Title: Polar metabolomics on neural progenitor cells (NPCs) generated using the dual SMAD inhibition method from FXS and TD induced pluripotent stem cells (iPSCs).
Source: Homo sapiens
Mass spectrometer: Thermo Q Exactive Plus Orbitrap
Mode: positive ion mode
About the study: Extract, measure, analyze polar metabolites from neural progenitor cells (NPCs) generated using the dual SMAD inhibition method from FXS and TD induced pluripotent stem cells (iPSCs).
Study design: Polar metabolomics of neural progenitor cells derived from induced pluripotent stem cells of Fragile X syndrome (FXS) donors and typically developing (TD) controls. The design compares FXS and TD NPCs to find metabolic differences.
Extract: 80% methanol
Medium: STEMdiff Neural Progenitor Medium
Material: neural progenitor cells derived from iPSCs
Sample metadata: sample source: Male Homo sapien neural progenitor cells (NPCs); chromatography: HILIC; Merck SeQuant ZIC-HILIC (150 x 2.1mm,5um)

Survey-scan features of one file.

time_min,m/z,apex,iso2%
7.39,205.068,5.7e6,-
7.39,247.057,3.7e6,2
7.42,239.106,1.6e6,-
7.42,332.117,7.0e5,-
7.44,212.095,1.9e7,-
7.44,113.108,1.0e6,-
7.44,214.091,8.9e5,-
7.46,304.086,1.8e6,-
7.46,287.060,1.2e6,-
7.46,262.128,7.3e5,-
7.49,183.086,1.6e6,-
7.49,129.055,5.7e5,-
7.51,322.106,6.5e5,-
7.58,247.140,2.5e6,-
7.63,274.092,1.0e6,-
7.63,252.107,9.4e5,-
7.63,114.055,8.9e5,-
7.65,178.071,1.6e7,1
7.65,713.066,1.8e6,82
7.65,711.069,1.5e6,-
7.65,338.050,1.4e6,-
7.65,340.047,1.1e6,-
7.65,282.118,9.8e5,-
7.65,717.060,9.2e5,-
7.65,709.072,8.0e5,-
7.65,446.053,7.7e5,-
7.65,444.056,7.2e5,-
7.65,336.053,7.0e5,-
7.65,499.056,6.1e5,-
7.65,96.045,6.0e5,-
7.65,160.060,5.7e5,-
7.73,302.071,3.3e6,-
7.73,310.113,1.3e6,-
7.73,239.139,1.1e6,-
7.73,301.074,9.2e5,-
7.75,102.055,7.6e6,-
7.75,203.052,1.4e6,-
7.75,144.065,7.8e5,-
7.75,192.050,6.5e5,-
7.77,120.066,4.1e7,-
7.77,90.055,1.7e6,-
7.77,213.098,1.7e6,-
7.77,307.026,1.2e6,-
7.77,114.066,9.8e5,-
7.77,205.068,8.0e5,-
7.77,263.073,7.2e5,-
7.80,74.061,6.9e6,-
7.80,72.081,2.2e6,-
7.80,234.077,1.9e6,-
7.80,129.066,1.3e6,-
7.80,164.029,1.2e6,-
7.80,219.134,7.6e5,-
7.82,111.092,9.0e5,-
7.82,233.035,8.2e5,-
7.82,73.077,6.2e5,-
7.84,217.061,2.1e6,6
7.84,195.080,1.7e6,-
7.84,666.131,9.5e5,-
7.84,132.091,9.1e5,-
7.87,74.097,3.7e6,-
7.87,88.076,2.3e6,-
7.87,132.070,1.7e6,-
7.87,132.087,1.3e6,-
7.87,251.123,1.2e6,-
7.87,132.126,7.1e5,-
7.89,132.093,1.2e6,-
7.89,132.085,1.2e6,-
7.89,132.066,1.2e6,-
7.89,132.064,1.1e6,-
7.91,133.080,3.9e7,-
7.91,114.066,4.8e6,-
7.91,132.818,8.4e5,-
7.91,131.342,8.3e5,-
7.94,132.077,8.6e8,-
7.94,90.055,4.5e7,-
7.94,133.074,9.4e6,-
7.94,263.146,2.6e6,-
7.94,280.092,2.3e6,-
7.94,106.087,6.0e5,-
7.96,258.110,4.7e7,1
7.96,104.107,9.1e5,-
7.96,362.083,6.0e5,-
7.98,132.088,1.2e6,-
7.98,146.165,1.1e6,-
8.01,129.066,1.0e8,-
8.01,90.055,4.2e7,-
8.01,83.061,8.6e6,-
8.01,130.050,7.6e6,-
8.01,391.101,9.4e5,-
8.01,405.208,7.1e5,-
8.03,178.071,2.2e6,-
8.03,230.096,1.3e6,-
8.03,86.097,8.3e5,-
8.05,309.129,5.8e6,-
8.05,348.070,4.8e6,-
8.05,331.111,2.2e6,-
8.05,370.052,9.3e5,-
8.08,131.053,4.7e6,-
8.08,88.076,2.5e6,-
8.10,152.032,7.9e5,-
8.13,169.058,9.9e6,-
8.13,151.048,1.1e6,-
8.13,185.032,8.1e5,-
8.13,170.057,8.0e5,-
8.15,84.045,6.2e7,-
8.15,101.071,7.7e6,-
8.15,147.063,7.7e5,-
8.15,686.098,7.5e5,-
8.17,110.027,5.4e6,-
8.17,147.070,3.9e6,-
8.17,146.092,3.4e6,-
8.17,332.561,3.1e6,-
8.17,147.067,1.3e6,-
8.17,130.043,9.5e5,-
8.17,130.034,8.0e5,-
8.17,80.050,6.9e5,-
8.17,229.118,5.7e5,-
8.20,664.115,8.9e6,5
8.20,74.097,3.8e6,-
8.20,170.062,7.4e5,-
8.22,147.076,6.5e8,1
8.22,130.050,5.0e8,1
8.22,84.045,9.8e7,-
8.22,148.080,3.8e7,1
8.22,171.076,2.0e7,-
8.22,101.071,1.1e7,-
8.22,102.055,2.4e6,-
8.22,144.982,1.0e6,-
8.22,125.071,5.9e5,-
8.22,146.213,5.8e5,-
8.24,126.022,8.3e6,5
8.24,131.118,8.1e6,-
8.24,148.073,4.7e6,-
8.24,131.047,1.8e6,-
8.24,173.092,9.9e5,-
8.24,85.029,7.0e5,-
8.24,146.214,5.9e5,-
8.27,101.071,7.9e6,-
8.27,147.088,7.6e5,-
8.27,84.047,7.1e5,-
8.29,130.044,9.1e5,-
8.29,130.059,6.7e5,-
8.31,84.045,5.0e7,-
8.34,123.055,3.9e6,-
8.34,113.108,1.9e6,-
8.34,365.105,1.0e6,-
8.36,133.061,7.7e6,-
8.36,88.076,3.0e6,-
8.36,473.119,2.2e6,-
8.36,87.056,7.5e5,-
8.38,190.071,3.5e6,-
8.41,361.182,2.1e6,-
8.41,172.060,7.2e5,-
8.43,74.097,3.9e6,-
8.43,131.053,3.9e6,-
8.43,90.055,1.6e6,-
8.43,352.055,5.7e5,-
8.45,86.060,1.7e6,-
8.48,88.076,2.7e6,-
8.50,308.091,1.3e8,4
8.50,104.071,7.2e6,-
8.50,87.045,2.9e6,-
8.50,179.048,2.0e6,5
8.50,233.059,7.3e5,-
8.53,330.073,2.1e7,4
8.53,110.072,2.1e6,-
8.53,615.174,1.7e6,12
8.53,86.061,1.7e6,-
8.53,637.157,1.2e6,-
8.55,346.047,3.5e6,11
8.55,519.179,6.5e5,-
8.57,156.077,1.0e7,-
8.57,74.097,4.4e6,-
8.57,76.040,3.4e6,-
8.57,146.165,9.4e5,-
8.60,118.061,1.2e7,-
8.60,102.055,9.1e6,-
8.62,148.060,1.6e8,1
8.62,84.045,2.9e7,-
8.62,149.064,8.6e6,-
8.62,106.050,4.5e6,-
8.62,513.139,2.1e6,-
8.62,86.097,1.2e6,-
8.62,491.157,8.5e5,-
8.62,129.066,8.3e5,-
8.64,399.144,1.0e7,5
8.64,106.050,3.8e6,-
8.64,301.127,7.9e5,-
8.64,238.045,6.4e5,-
8.64,284.032,6.4e5,-
8.67,262.050,1.2e7,4
8.67,206.055,9.1e6,-
8.67,216.063,1.8e6,-
8.67,222.029,1.8e6,-
8.67,98.984,1.2e6,-
8.67,395.161,9.6e5,-
8.69,86.097,2.7e6,-
8.69,184.084,2.3e6,-
8.69,184.060,1.9e6,-
8.69,184.096,1.7e6,-
8.69,184.053,1.3e6,-
8.69,184.089,1.2e6,-
8.69,182.867,7.1e5,-
8.69,184.055,6.6e5,-
8.71,182.864,1.0e6,-
8.71,185.292,9.7e5,-
8.71,378.124,8.7e5,-
8.71,582.210,8.2e5,-
8.74,184.073,9.4e8,1
8.74,367.139,1.0e8,2
8.74,176.055,4.5e6,-
8.74,185.070,3.4e6,-
8.74,125.000,3.0e6,-
8.74,158.045,1.8e6,-
8.74,98.985,1.3e6,-
8.74,381.103,1.2e6,-
8.74,185.295,6.3e5,-
8.76,427.106,5.3e6,4
8.76,550.205,2.0e6,-
8.76,104.107,1.3e6,-
8.76,88.040,9.0e5,-
8.76,572.187,6.1e5,-
8.78,389.121,3.4e6,-
8.78,184.101,9.7e5,-
8.78,162.076,7.6e5,-
8.83,74.097,4.8e6,-
8.83,134.045,3.3e6,-
8.83,88.076,2.7e6,-
8.93,148.060,2.7e6,-
8.95,88.076,2.7e6,-
8.95,123.040,1.2e6,-
8.97,428.036,2.5e6,2
9.02,72.081,1.2e6,-
9.02,184.066,1.2e6,-
9.04,489.114,3.4e6,4
9.04,395.109,1.2e6,-
9.04,216.014,7.9e5,-
9.04,234.025,7.2e5,-
9.04,112.051,5.7e5,-
9.07,212.043,2.2e7,1
9.07,132.077,2.1e6,-
9.07,423.078,2.0e6,-
9.07,87.045,1.4e6,-
9.07,86.097,9.9e5,-
9.07,245.113,8.6e5,-
9.09,146.027,1.2e6,-
9.09,290.020,7.7e5,-
9.11,192.032,3.6e6,5
9.11,204.087,3.1e6,-
9.11,608.088,2.9e6,5
9.11,138.055,1.4e6,-
9.11,114.066,6.8e5,-
9.14,630.071,8.1e5,-
9.16,139.123,7.6e5,-
9.16,164.067,6.6e5,-
9.19,123.040,1.2e6,19
9.21,104.107,1.0e7,-
9.23,330.073,6.1e5,-
9.26,156.077,5.9e6,-
9.26,72.081,1.5e6,-
9.26,110.072,1.3e6,-
9.26,231.097,9.6e5,-
9.28,146.165,6.2e5,-
9.30,164.008,2.0e6,-
9.30,277.139,8.5e5,-
9.30,343.012,6.9e5,-
9.30,220.004,6.6e5,-
9.33,104.107,1.9e7,-
9.33,424.064,1.8e6,-
9.33,305.027,1.5e6,-
9.35,283.045,9.1e6,2
9.38,87.045,1.5e6,-
9.40,142.026,2.6e7,1
9.40,545.986,7.0e5,-
9.42,502.944,1.2e6,-
9.45,204.086,6.1e5,-
9.47,459.902,2.5e6,3
9.52,416.860,3.5e6,3
9.52,98.985,2.2e6,-
9.57,336.894,1.5e6,-
9.57,335.073,7.3e5,-
9.59,438.842,9.6e5,-
9.66,223.074,9.4e6,5
9.66,319.072,5.7e5,-
9.73,114.092,2.3e6,-
9.73,324.059,1.2e6,-
9.76,131.118,5.6e6,-
9.76,447.067,1.5e6,-
9.76,310.113,6.6e5,-
9.80,114.092,2.2e6,-
9.80,87.044,1.4e6,-
9.80,105.111,1.1e6,-
9.83,104.107,2.0e7,-
9.83,72.081,1.3e6,-
9.95,508.003,7.4e6,4
9.95,422.035,1.2e6,-
9.95,529.969,1.1e6,16
9.95,136.062,1.0e6,-
9.95,584.088,7.5e5,-
9.95,570.998,6.4e5,14
9.97,74.097,4.7e6,-
9.97,405.009,2.3e6,3
9.97,337.171,1.1e6,-
9.99,265.111,3.7e6,5
9.99,122.071,1.1e6,-
10.04,291.130,4.5e6,-
10.14,100.112,1.0e6,-
10.23,102.055,6.1e5,-
10.26,74.097,4.8e6,-
10.28,305.097,5.2e7,2
10.28,350.155,3.7e7,2
10.28,148.060,1.7e7,1
10.28,327.079,1.1e7,2
10.28,631.170,4.5e6,6
10.28,130.050,3.2e6,-
10.28,84.045,2.1e6,-
10.28,287.087,1.7e6,-
10.28,343.053,1.5e6,7
10.28,86.097,9.0e5,-
10.28,158.045,5.7e5,-
10.35,74.097,5.2e6,-
10.42,88.076,3.0e6,-
10.47,242.642,9.1e5,-
10.52,710.077,7.0e5,-
10.52,709.933,6.7e5,-
10.54,709.790,5.7e5,-
10.54,710.220,5.7e5,-
10.59,142.948,7.7e5,-
10.61,238.038,8.1e5,-
10.64,88.076,3.0e6,-
10.69,203.150,1.1e6,-
10.71,87.045,1.4e6,-
10.76,635.141,1.9e6,9
10.76,156.077,1.6e6,-
10.78,613.159,1.2e7,9
10.78,307.083,2.1e6,-
10.88,249.071,1.6e6,-
10.95,502.002,6.2e5,-
10.97,484.975,1.0e6,-
11.12,322.992,2.5e6,3
11.12,362.985,1.2e6,-
11.12,341.003,9.0e5,-
11.14,74.097,4.7e6,-
11.19,88.076,3.0e6,-
11.36,111.092,1.1e6,-
11.38,306.093,1.5e6,-
11.38,351.150,6.8e5,-
11.40,189.160,1.8e6,-
11.48,116.071,2.2e6,-
11.57,133.097,2.0e6,-
11.57,424.101,7.2e5,-
11.60,74.097,5.4e6,-
11.84,74.061,7.2e5,-
11.86,88.076,3.1e6,-
12.32,131.118,1.0e6,-
12.34,137.071,2.1e7,-
12.34,251.160,2.4e6,-
12.41,88.076,3.3e6,-
12.44,87.045,1.5e6,-
12.46,84.081,1.7e6,-
12.58,171.149,5.7e6,-
12.58,246.181,1.3e6,-
12.58,148.116,1.2e6,-
12.61,147.113,1.8e7,-
12.61,322.076,1.6e7,2
12.61,130.086,9.4e6,-
12.61,367.134,8.2e6,3
12.61,344.058,8.0e6,3
12.61,84.081,3.3e6,-
12.61,304.066,1.6e6,-
12.61,360.032,1.2e6,7
12.61,665.128,1.2e6,7
12.61,468.182,8.2e5,-
12.65,131.118,1.0e6,-
12.77,74.061,6.9e5,-
12.80,72.081,1.8e6,-
12.82,131.118,9.8e5,-
13.06,74.097,6.2e6,-
13.06,72.081,1.4e6,-
13.06,100.112,8.6e5,-
13.06,175.111,6.7e5,-
13.06,96.081,6.1e5,-
13.08,130.098,7.3e5,-
13.11,175.119,9.9e7,-
13.13,72.081,1.8e6,-
13.13,197.101,1.6e6,4
13.13,219.109,9.7e5,-
13.13,131.118,9.2e5,-
13.13,158.092,7.3e5,-
13.15,176.116,1.4e6,-
13.27,111.092,9.4e5,-
13.30,74.097,6.7e6,-
13.32,100.112,8.6e5,-
13.39,131.118,9.2e5,-
13.70,88.076,3.5e6,-
13.78,74.097,6.8e6,-
14.11,74.097,6.5e6,-
14.45,74.097,6.9e6,-
14.57,88.076,3.4e6,-
14.57,72.081,1.9e6,-
14.60,123.055,4.7e6,-
14.67,171.149,5.4e6,-
14.69,88.076,3.3e6,-
14.91,74.097,6.5e6,-
15.20,74.097,7.4e6,-
15.24,88.076,3.5e6,-
15.51,88.076,3.5e6,-
15.56,74.097,7.1e6,-
15.70,74.097,6.4e6,-
15.87,171.149,5.7e6,-
15.89,74.097,7.2e6,-
16.21,88.076,3.5e6,-
16.23,74.097,7.4e6,-
16.45,74.097,7.7e6,-
